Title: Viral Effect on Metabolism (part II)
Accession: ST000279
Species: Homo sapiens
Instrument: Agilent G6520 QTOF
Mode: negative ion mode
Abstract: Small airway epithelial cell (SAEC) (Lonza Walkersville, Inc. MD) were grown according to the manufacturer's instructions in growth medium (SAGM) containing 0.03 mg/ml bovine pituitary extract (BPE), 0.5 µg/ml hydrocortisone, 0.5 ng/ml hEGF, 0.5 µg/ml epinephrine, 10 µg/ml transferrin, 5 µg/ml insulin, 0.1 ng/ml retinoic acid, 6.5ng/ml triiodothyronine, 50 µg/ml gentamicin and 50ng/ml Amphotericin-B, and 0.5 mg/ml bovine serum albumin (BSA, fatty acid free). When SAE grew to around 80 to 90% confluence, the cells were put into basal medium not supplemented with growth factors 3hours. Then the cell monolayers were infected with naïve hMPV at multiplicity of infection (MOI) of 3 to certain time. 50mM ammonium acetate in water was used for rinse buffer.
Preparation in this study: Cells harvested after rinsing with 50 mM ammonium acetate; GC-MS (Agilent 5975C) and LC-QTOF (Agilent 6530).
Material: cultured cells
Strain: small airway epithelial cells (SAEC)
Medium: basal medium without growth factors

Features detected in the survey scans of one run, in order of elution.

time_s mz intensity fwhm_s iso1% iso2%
1638 445.281 1.4e3 19 - -
1638 350.111 1.2e3 60 - -
1638 235.108 1.2e3 8 - -
1639 420.251 1.3e3 20 - -
1639 116.073 1.1e3 79 - -
1639 436.286 1.1e3 8 - -
1639 593.340 1.1e3 34 - -
1640 168.966 1.2e3 29 - -
1641 255.023 2.0e3 15 - -
1641 234.924 1.6e3 104 - -
1641 610.347 1.6e3 29 - -
1641 431.272 1.3e3 12 - -
1641 497.282 1.1e3 16 - -
1642 263.101 1.5e3 5 - -
1642 480.969 1.3e3 57 - -
1642 623.362 1.1e3 34 - -
1642 176.934 1.1e3 5 - -
1642 600.375 1.1e3 30 - -
1643 263.045 1.8e3 10 - -
1643 624.401 1.4e3 39 - -
1643 397.140 1.3e3 28 - -
1644 369.099 1.8e3 15 - -
1644 462.276 1.1e3 17 - -
1644 499.279 1.0e3 6 - -
1645 116.999 1.6e3 141 - -
1645 446.274 1.5e3 26 - -
1646 625.393 1.4e3 26 - -
1646 462.284 1.3e3 47 - -
1646 474.283 1.2e3 5 - -
1646 490.291 1.0e3 5 - -
1647 225.075 1.9e3 32 - -
1647 361.190 1.6e3 189 - -
1647 334.147 1.4e3 18 - -
1648 171.103 1.3e3 100 - -
1648 236.173 1.2e3 9 - -
1648 392.238 1.1e3 22 - -
1649 488.287 1.1e3 17 - -
1649 178.987 1.0e3 8 - -
1650 617.358 1.1e3 8 - -
1651 423.277 1.3e3 24 - -
1653 137.937 1.1e3 66 - -
1653 326.026 1.0e3 16 - -
1654 432.264 3.1e3 220 - -
1654 263.042 2.1e3 46 - -
1654 286.102 2.0e3 59 - -
1656 145.034 1.4e3 49 - -
1656 460.305 1.2e3 11 - -
1657 334.143 1.7e3 42 - -
1657 366.052 1.1e3 27 - -
1658 388.132 1.4e3 46 - -
1658 326.022 1.1e3 8 - -
1660 261.127 1.8e3 71 - -
1660 173.078 1.2e3 41 - -
1661 341.029 1.5e3 64 - -
1661 415.271 1.1e3 26 - -
1661 477.315 1.0e3 24 - -
1662 268.155 1.2e3 29 - -
1662 134.974 1.1e3 36 - -
1662 236.172 1.1e3 9 - -
1663 490.309 1.1e3 7 - -
1663 277.060 1.1e3 7 - -
1664 236.178 1.3e3 28 - -
1664 406.247 1.1e3 34 - -
1665 304.169 2.1e3 17 - -
1665 194.981 1.2e3 14 - -
1666 430.250 1.2e3 37 - -
1667 397.137 1.3e3 77 - -
1667 445.278 1.2e3 8 - -
1668 369.103 1.5e3 79 - -
1668 450.308 1.4e3 14 - -
1668 263.103 1.3e3 12 - -
1669 365.225 1.7e3 10 - -
1670 583.348 1.5e3 9 - -
1670 215.036 1.5e3 80 - -
1670 423.094 1.3e3 75 - -
1670 352.093 1.2e3 62 - -
1671 344.998 2.1e3 51 - -
1671 199.170 1.4e3 40 - -
1671 423.271 1.1e3 26 - -
1673 476.326 2.1e3 52 - -
1673 225.079 1.9e3 9 - -
1673 460.304 1.4e3 26 - -
1673 420.254 1.4e3 19 - -
1674 191.021 2.6e3 144 - -
1674 195.035 1.7e3 57 - -
1674 377.191 1.4e3 29 - -
1675 132.998 2.6e3 185 - -
1675 143.109 1.8e3 86 - -
1675 565.327 1.3e3 89 - -
1675 415.265 1.1e3 12 - -
1676 489.295 1.3e3 19 - -
1677 592.334 1.3e3 22 60 -
1677 450.301 1.2e3 6 - -
1677 176.929 1.1e3 30 - -
1677 234.053 1.1e3 25 - -
1678 583.343 1.4e3 27 - -
1678 289.115 1.1e3 18 - -
1678 287.096 1.1e3 27 - -
1679 276.050 1.3e3 40 - -
1681 120.035 2.7e3 9 - -
1682 199.170 1.4e3 54 - -
1683 310.902 1.5e3 140 - -
1684 277.056 1.2e3 11 - -
1686 352.090 1.1e3 11 - -
1687 388.135 1.2e3 7 - -
1687 625.390 1.2e3 42 - -
1688 345.004 2.1e3 12 - -
1688 248.048 1.6e3 33 - -
1688 254.025 1.5e3 16 - -
1688 194.983 1.2e3 15 - -
1689 624.395 1.1e3 22 - -
1689 234.927 1.0e3 14 - -
1690 195.036 1.7e3 8 - -
1690 194.057 1.2e3 74 - -
1690 635.356 1.0e3 13 - -
1691 365.237 1.6e3 11 - -
1691 462.279 1.3e3 7 - -
1691 237.092 1.3e3 73 - -
1692 194.937 2.2e3 42 - -
1692 460.297 1.2e3 48 - -
1692 352.857 1.1e3 145 - -
1692 430.249 1.0e3 95 - -
1695 418.249 1.6e3 7 - -
1695 277.053 1.1e3 7 - -
1696 178.045 1.1e3 24 - -
1696 287.101 1.0e3 29 - -
1697 489.297 1.4e3 9 - -
1700 166.023 1.0e3 9 - -
1701 261.057 1.6e3 87 - -
1703 430.246 1.5e3 8 - -
1703 263.104 1.4e3 30 - -
1703 583.342 1.1e3 11 - -
1703 266.151 1.1e3 60 - -
1704 592.330 1.2e3 25 - -
1705 446.275 1.4e3 23 - -
1705 420.253 1.1e3 14 - -
1707 326.021 1.1e3 26 - -
1708 365.237 1.5e3 17 - -
1708 263.101 1.5e3 11 - -
1708 237.090 1.4e3 12 - -
1708 397.134 1.4e3 10 - -
1708 157.032 1.1e3 197 - -
1708 372.110 1.1e3 38 - -
1709 423.093 1.1e3 11 - -
1710 288.909 1.0e3 36 - -
1711 286.048 1.9e3 67 - -
1711 462.278 1.1e3 12 - -
1711 583.339 1.0e3 20 - -
1712 294.983 1.0e3 25 - -
1714 208.935 2.1e3 81 - -
1715 255.025 2.0e3 91 - -
1715 377.188 1.2e3 12 - -
1716 311.165 1.1e3 13 - -
1716 178.989 1.1e3 7 - -
1717 263.042 2.6e3 76 - -
1717 487.283 1.2e3 39 - -
1717 462.285 1.1e3 10 - -
1718 337.235 1.6e3 116 - -
1718 402.993 1.2e3 43 - -
1718 287.048 1.0e3 10 - -
1720 261.129 1.3e3 7 - -
1720 430.975 1.3e3 38 - -
1721 334.144 1.4e3 52 - -
1721 277.056 1.1e3 28 - -
1721 388.132 1.0e3 34 - -
1722 210.923 1.7e3 60 - -
1723 194.059 1.1e3 11 - -
1724 489.296 1.4e3 25 - -
1725 261.126 1.5e3 70 - -
1725 194.984 1.2e3 29 - -
1726 263.100 1.3e3 12 - -
1726 365.237 1.2e3 7 - -
1726 297.029 1.1e3 10 - -
1727 288.910 1.1e3 56 - -
1728 145.033 1.3e3 38 - -
1729 286.912 1.9e3 121 - -
1729 446.275 1.2e3 33 - -
1729 366.053 1.2e3 65 - -
1730 291.102 1.9e3 101 - -
1731 345.001 2.0e3 8 - -
1731 435.275 1.6e3 10 - -
1732 476.317 1.3e3 27 - -
1732 309.007 1.0e3 14 - -
1733 475.302 1.6e3 45 - -
1734 608.381 1.4e3 45 - -
1734 276.048 1.2e3 53 - -
1735 316.063 1.1e3 111 - -
1736 326.022 1.2e3 30 - -
1736 592.333 1.2e3 28 - -
1737 435.278 1.8e3 61 - -
1737 194.057 1.2e3 20 - -
1738 417.266 1.4e3 43 - -
1739 369.099 1.1e3 27 - -
1741 263.044 2.1e3 11 - -
1741 530.965 1.0e3 48 - -
1742 366.054 1.2e3 6 - -
1742 372.109 1.0e3 7 - -
1743 117.001 1.2e3 21 - -
1743 178.985 1.1e3 55 - -
1743 443.089 1.1e3 37 - -
1744 311.167 1.3e3 25 - -
1744 352.090 1.3e3 49 - -
1744 263.101 1.2e3 10 - -
1745 489.304 1.2e3 16 - -
1746 196.995 2.1e3 44 - -
1746 237.092 1.4e3 37 - -
1746 423.094 1.1e3 33 - -
1747 352.037 2.3e3 211 - -
1747 460.296 1.2e3 18 - -
1749 253.216 1.7e3 12 - -
1750 263.105 1.5e3 10 - -
1750 419.250 1.1e3 29 - -
1751 463.297 1.4e3 8 - -
1752 248.051 1.5e3 14 - -
1752 609.361 1.1e3 26 - -
1754 327.016 2.7e3 290 - -
1754 254.073 1.1e3 32 - -
1754 404.232 1.1e3 93 - -
1754 474.279 1.0e3 20 - -
1756 418.253 1.3e3 14 - -
1756 397.136 1.3e3 38 - -
1756 277.052 1.1e3 16 - -
1757 446.272 1.2e3 30 - -
1758 311.170 1.5e3 29 - -
1758 194.987 1.2e3 6 - -
1759 255.026 2.1e3 63 - -
1759 287.100 1.2e3 16 - -
1759 276.053 1.2e3 9 - -
1760 372.110 1.1e3 59 - -
1762 286.912 1.8e3 240 - -
1762 463.285 1.2e3 23 - -
1762 352.087 1.1e3 15 - -
1763 263.040 2.4e3 17 - -
1763 220.065 1.9e3 54 - -
1763 397.135 1.1e3 42 - -
1765 194.938 2.3e3 58 - -
1765 430.977 1.6e3 7 - -
1765 285.268 1.0e3 16 - -
1765 347.015 1.0e3 8 - -
1766 234.049 1.4e3 98 - -
1767 311.167 1.2e3 8 - -
1769 194.059 1.3e3 16 - -
1770 365.247 1.2e3 27 - -
1770 361.187 1.2e3 9 - -
1770 178.984 1.1e3 5 - -
1770 356.991 1.1e3 8 - -
1771 234.925 1.0e3 35 - -
1773 119.137 1.1e3 22 - -
1773 326.023 1.1e3 28 - -
1774 418.249 1.2e3 17 - -
1775 120.036 2.9e3 9 - -
1775 423.094 1.2e3 70 - -
1776 459.308 1.9e3 50 - -
1777 463.291 1.3e3 42 - -
1777 210.923 1.2e3 18 - -
1777 391.235 1.1e3 9 - -
1778 361.193 1.3e3 14 - -
1778 377.189 1.1e3 21 - -
1780 263.041 2.1e3 7 - -
1781 178.046 1.1e3 45 - -
1782 248.049 2.0e3 18 - -
1782 608.381 1.3e3 112 - -
1782 356.996 1.2e3 25 - -
1783 286.047 1.7e3 188 - -
1783 195.037 1.4e3 44 - -
1783 310.902 1.1e3 32 - -
1784 391.240 1.4e3 58 - -
1784 210.926 1.4e3 32 - -
1784 276.049 1.1e3 22 - -
1784 706.993 1.0e3 212 - -
1785 446.276 1.1e3 7 - -
1785 176.928 1.1e3 22 - -
1785 352.092 1.1e3 16 - -
1786 194.984 1.1e3 27 - -
1787 304.173 1.2e3 9 - -
1787 476.322 1.1e3 14 - -
1789 208.935 2.3e3 290 - -
1789 325.184 1.3e3 141 - -
1789 287.103 1.2e3 21 - -
1789 311.173 1.0e3 9 - -
1790 591.337 1.4e3 106 - -
1792 418.252 1.3e3 41 - -
1792 369.101 1.3e3 43 - -
1792 352.088 1.1e3 7 - -
1793 318.148 1.8e3 69 - -
1797 434.287 1.5e3 9 - -
1797 352.854 1.1e3 18 - -
1798 269.247 1.3e3 81 - -
1799 344.992 2.2e3 70 - -
1799 383.120 1.5e3 176 - -
1800 263.100 1.8e3 11 - -
1800 293.178 1.6e3 99 - -
1800 234.048 1.4e3 38 - -
1800 309.009 1.0e3 24 - -
1801 383.117 1.3e3 6 - -
1801 261.125 1.2e3 37 - -
1801 276.050 1.1e3 21 - -
1802 266.151 1.1e3 88 - -
1803 347.013 1.0e3 22 - -
1804 365.247 1.5e3 10 - -
1804 311.168 1.5e3 22 - -
1806 269.248 1.4e3 17 - -
1806 475.302 1.3e3 17 - -
1807 435.272 1.2e3 21 - -
1808 263.041 2.4e3 23 - -
1808 210.920 1.2e3 11 - -
1808 489.299 1.0e3 31 - -
1808 419.246 1.0e3 12 - -
1809 248.049 1.9e3 8 - -
1809 112.986 1.0e3 123 - -
1811 345.088 2.3e3 283 - -
1812 263.103 1.3e3 23 - -
1812 377.186 1.1e3 17 - -
1813 307.011 2.3e3 158 - -
1813 334.143 1.7e3 322 - -
1813 361.191 1.2e3 98 - -
1816 291.101 1.7e3 14 - -
1817 341.029 2.2e3 170 - -
1819 255.027 2.3e3 49 - -
1819 352.090 1.1e3 14 - -
1819 391.235 1.1e3 15 - -
1820 344.995 1.6e3 21 - -
1820 145.033 1.4e3 54 - -
1821 194.939 2.1e3 118 - -
1821 234.926 1.1e3 22 - -
1822 609.359 1.0e3 18 - -
1823 307.014 2.1e3 14 - -
1825 1177.237 2.4e3 15 - -
1825 337.235 2.3e3 112 - -
1825 1041.041 1.9e3 191 25 -
1825 269.248 1.8e3 18 - -
1825 325.183 1.7e3 37 - -
1825 194.057 1.7e3 153 - -
1825 365.257 1.5e3 7 - -
1825 984.994 1.3e3 12 - -
1825 956.974 1.3e3 47 - -
1825 279.234 1.2e3 18 - -
1826 220.066 2.0e3 31 - -
1826 311.168 1.4e3 32 - -
1827 258.921 2.0e3 159 - -
1827 248.051 1.7e3 17 - -
1827 459.308 1.4e3 167 - -
1827 461.288 1.3e3 39 - -
1828 402.995 1.2e3 37 - -
1828 119.136 1.1e3 9 - -
1829 196.997 2.0e3 25 - -
1829 269.044 1.4e3 80 - -
1829 194.985 1.2e3 34 - -
1830 210.923 1.4e3 39 - -
1830 369.101 1.2e3 40 - -
1830 276.049 1.2e3 59 - -
1830 352.856 1.0e3 91 - -
1832 263.102 1.5e3 11 - -
1832 234.048 1.4e3 17 - -
1832 487.281 1.0e3 37 - -
1833 372.111 1.2e3 34 - -
1834 418.252 1.1e3 24 - -
1836 191.021 1.4e3 76 - -
1838 234.051 1.6e3 14 - -
1838 449.284 1.1e3 39 - -
1839 287.101 1.1e3 42 - -
1839 285.265 1.1e3 20 - -
1840 390.249 1.5e3 52 - -
1840 475.293 1.1e3 14 - -
1841 248.050 1.8e3 13 - -
1842 307.011 2.0e3 14 - -
1842 195.041 1.3e3 4 - -
1842 194.987 1.1e3 9 - -
1843 489.302 1.1e3 8 - -
1844 291.100 1.9e3 69 - -
1845 304.169 1.2e3 51 - -
1846 263.099 1.5e3 13 - -
1846 250.035 1.1e3 6 - -
1847 609.353 1.2e3 20 - -
1849 196.998 1.4e3 15 - -
1849 261.125 1.2e3 14 - -
1849 287.102 1.1e3 24 - -
1850 418.250 1.2e3 66 - -
1850 365.258 1.2e3 11 - -
1850 423.095 1.1e3 28 - -
1851 307.015 2.1e3 9 - -
1851 326.022 1.2e3 67 - -
1851 275.218 1.2e3 49 - -
1852 263.041 2.4e3 57 - -
1852 194.983 1.4e3 11 - -
1852 237.091 1.2e3 67 - -
1852 434.285 1.2e3 9 - -
1853 463.281 1.1e3 27 - -
1853 377.188 1.0e3 22 - -
1854 195.036 1.2e3 11 - -
1856 119.137 1.1e3 9 - -
1857 344.986 1.6e3 7 - -
1858 261.124 1.0e3 9 - -
1859 289.110 1.1e3 11 - -
1860 530.965 1.3e3 122 - -
1863 310.901 1.0e3 34 - -
1864 250.030 1.2e3 9 - -
1864 461.294 1.2e3 6 - -
1865 196.996 1.7e3 72 - -
1865 344.993 1.5e3 16 - -
